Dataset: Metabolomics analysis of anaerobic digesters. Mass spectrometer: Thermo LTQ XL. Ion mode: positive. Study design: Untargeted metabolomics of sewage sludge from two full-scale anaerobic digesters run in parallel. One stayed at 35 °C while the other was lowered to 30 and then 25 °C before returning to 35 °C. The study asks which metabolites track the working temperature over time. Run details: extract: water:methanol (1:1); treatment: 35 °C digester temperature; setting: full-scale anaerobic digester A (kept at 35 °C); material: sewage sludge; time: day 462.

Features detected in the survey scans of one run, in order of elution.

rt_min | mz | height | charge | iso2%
6.42 | 332.331 | 1.8e4 | - | -
6.42 | 365.178 | 1.3e4 | - | -
6.42 | 218.211 | 1.2e4 | - | -
6.42 | 334.294 | 1.1e4 | - | -
6.42 | 419.276 | 9.7e3 | - | -
6.42 | 435.250 | 9.0e3 | - | -
6.42 | 570.456 | 7.8e3 | - | -
6.43 | 60.044 | 3.3e5 | - | -
6.43 | 230.247 | 2.7e5 | 1 | -
6.43 | 101.071 | 2.6e5 | - | -
6.43 | 358.368 | 2.2e4 | - | -
6.43 | 363.141 | 1.8e4 | - | -
6.45 | 304.299 | 9.2e4 | 1 | -
6.45 | 69.044 | 3.9e4 | - | -
6.45 | 288.289 | 1.1e4 | - | -
6.46 | 81.988 | 1.1e4 | - | -
6.46 | 523.302 | 8.3e3 | - | -
6.49 | 274.339 | 3.7e4 | - | -
6.49 | 274.252 | 2.1e4 | - | -
6.49 | 120.966 | 7.8e3 | - | -
6.51 | 274.208 | 4.2e4 | - | -
6.51 | 287.116 | 3.8e4 | - | -
6.51 | 223.074 | 1.0e4 | - | -
6.51 | 277.281 | 8.8e3 | - | -
6.51 | 394.352 | 7.7e3 | - | -
6.51 | 326.066 | 7.7e3 | - | -
6.52 | 274.279 | 1.9e5 | 1 | -
6.52 | 274.258 | 7.2e4 | 1 | -
6.52 | 274.304 | 2.6e4 | - | -
6.52 | 274.242 | 2.4e4 | - | -
6.52 | 212.118 | 1.1e4 | - | -
6.54 | 274.266 | 1.9e5 | - | -
6.54 | 300.289 | 1.1e5 | - | -
6.54 | 274.259 | 8.6e4 | 1 | -
6.54 | 274.264 | 6.5e4 | 1 | -
6.54 | 274.255 | 6.3e4 | - | -
6.54 | 274.285 | 6.1e4 | 1 | -
6.54 | 274.292 | 5.3e4 | - | -
6.54 | 274.253 | 4.6e4 | - | -
6.54 | 358.342 | 2.6e4 | - | -
6.54 | 573.555 | 1.3e4 | - | -
6.54 | 438.379 | 1.1e4 | - | -
6.54 | 177.032 | 1.1e4 | - | -
6.55 | 274.281 | 2.1e5 | 1 | -
6.55 | 274.287 | 7.3e4 | 1 | -
6.55 | 274.339 | 4.1e4 | - | -
6.55 | 274.295 | 3.6e4 | - | -
6.55 | 286.273 | 2.9e4 | - | -
6.55 | 243.287 | 2.4e4 | - | -
6.55 | 83.060 | 1.5e4 | - | -
6.57 | 274.267 | 1.8e5 | 1 | -
6.57 | 199.180 | 7.6e3 | - | -
6.58 | 301.292 | 2.0e4 | - | -
6.58 | 275.331 | 8.9e3 | - | -
6.58 | 124.095 | 8.1e3 | - | -
6.60 | 256.256 | 9.8e3 | - | -
6.61 | 60.044 | 2.8e5 | - | -
6.61 | 275.271 | 6.2e4 | - | -
6.61 | 520.331 | 4.7e4 | - | -
6.61 | 120.966 | 8.8e3 | - | -
6.61 | 228.219 | 8.7e3 | - | -
6.63 | 274.289 | 8.1e4 | - | -
6.63 | 368.425 | 7.0e4 | 1 | -
6.63 | 274.262 | 6.9e4 | - | -
6.63 | 272.258 | 6.3e4 | - | -
6.63 | 274.142 | 3.6e4 | 1 | -
6.63 | 274.298 | 3.4e4 | - | -
6.63 | 275.285 | 2.5e4 | - | -
6.63 | 330.311 | 1.8e4 | - | -
6.63 | 274.235 | 1.8e4 | - | -
6.63 | 114.091 | 1.4e4 | - | -
6.63 | 274.325 | 1.3e4 | - | -
6.64 | 274.295 | 5.2e4 | - | -
6.64 | 274.249 | 4.5e4 | - | -
6.64 | 274.302 | 2.6e4 | - | -
6.64 | 268.097 | 1.7e4 | - | -
6.64 | 242.236 | 1.5e4 | - | -
6.64 | 318.279 | 1.5e4 | - | -
6.64 | 274.318 | 1.1e4 | - | -
6.64 | 303.308 | 1.1e4 | - | -
6.64 | 273.223 | 9.6e3 | - | -
6.66 | 274.303 | 1.6e4 | - | -
6.66 | 391.353 | 1.4e4 | - | -
6.66 | 274.220 | 1.1e4 | - | -
6.66 | 113.153 | 7.9e3 | - | -
6.67 | 284.098 | 1.3e5 | 1 | -
6.67 | 274.314 | 1.6e4 | - | -
6.67 | 274.226 | 1.5e4 | - | -
6.67 | 340.394 | 7.8e3 | - | -
6.69 | 60.044 | 2.9e5 | - | -
6.69 | 242.284 | 1.6e5 | - | -
6.69 | 541.261 | 1.6e4 | - | -
6.69 | 256.258 | 1.6e4 | - | -
6.69 | 112.888 | 1.4e4 | - | -
6.69 | 521.335 | 1.3e4 | - | -
6.69 | 316.295 | 1.0e4 | - | -
6.69 | 274.347 | 7.8e3 | - | -
6.70 | 258.242 | 1.1e5 | 1 | -
6.70 | 104.992 | 1.1e4 | - | -
6.70 | 526.430 | 1.1e4 | - | -
